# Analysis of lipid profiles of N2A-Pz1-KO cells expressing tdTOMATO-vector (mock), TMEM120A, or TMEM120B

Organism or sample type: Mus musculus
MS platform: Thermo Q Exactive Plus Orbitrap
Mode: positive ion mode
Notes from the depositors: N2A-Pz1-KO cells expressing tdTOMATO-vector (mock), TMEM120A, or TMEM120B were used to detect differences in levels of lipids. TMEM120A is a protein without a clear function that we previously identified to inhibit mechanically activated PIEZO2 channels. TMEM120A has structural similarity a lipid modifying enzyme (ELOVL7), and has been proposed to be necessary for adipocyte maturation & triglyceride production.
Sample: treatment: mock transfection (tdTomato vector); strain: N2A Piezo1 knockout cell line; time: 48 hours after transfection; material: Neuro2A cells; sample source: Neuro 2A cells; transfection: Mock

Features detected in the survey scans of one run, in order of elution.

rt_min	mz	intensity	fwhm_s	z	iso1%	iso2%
16.21	708.664	1.4e5	13	1	68	-
16.21	787.679	8.3e4	11	1	44	-
16.22	726.696	3.2e5	11	1	52	15
16.23	884.826	5.6e5	11	1	59	-
16.23	857.762	2.0e5	13	-	-	-
16.23	890.816	1.5e5	12	-	-	-
16.23	889.782	1.2e5	10	1	64	-
16.24	924.821	7.0e5	13	1	62	-
16.24	714.602	4.6e5	11	1	47	14
16.24	682.649	1.7e5	15	1	53	-
16.24	905.835	9.6e4	13	1	30	-
16.25	682.670	8.7e4	12	1	54	-
16.25	604.602	1.2e5	12	1	54	-
16.25	886.833	1.2e5	11	-	-	-
16.26	589.552	4.5e5	8	1	42	-
16.26	752.711	3.0e5	10	1	55	-
16.26	851.708	1.2e5	11	1	60	-
16.27	567.570	4.4e5	9	1	37	-
16.27	612.629	2.2e5	8	1	44	-
16.27	882.774	1.1e5	15	-	-	-
16.28	847.756	6.4e5	13	-	-	-
16.28	566.586	1.7e5	11	1	40	-
16.29	915.797	9.8e4	9	-	-	-
16.30	768.664	6.9e5	9	1	63	-
16.30	910.842	4.7e5	11	1	66	20
16.30	813.694	1.3e5	9	1	58	-
16.30	502.292	1.2e5	13	-	-	-
16.31	610.612	6.4e5	9	1	45	6
16.31	702.602	1.5e5	11	1	52	-
16.31	615.567	7.4e4	6	1	41	-
16.32	778.727	1.2e5	12	-	-	-
16.32	839.708	8.5e4	8	-	-	-
16.32	872.768	5.3e5	17	-	-	-
16.32	770.671	1.2e5	9	-	-	-
16.33	592.602	1.5e5	12	1	40	-
16.33	549.560	7.9e4	10	-	-	-
16.34	801.693	4.1e5	11	-	-	-
16.34	936.857	1.2e5	12	1	77	-
16.35	873.772	3.3e5	16	-	-	-
16.35	868.795	1.3e5	10	1	62	-
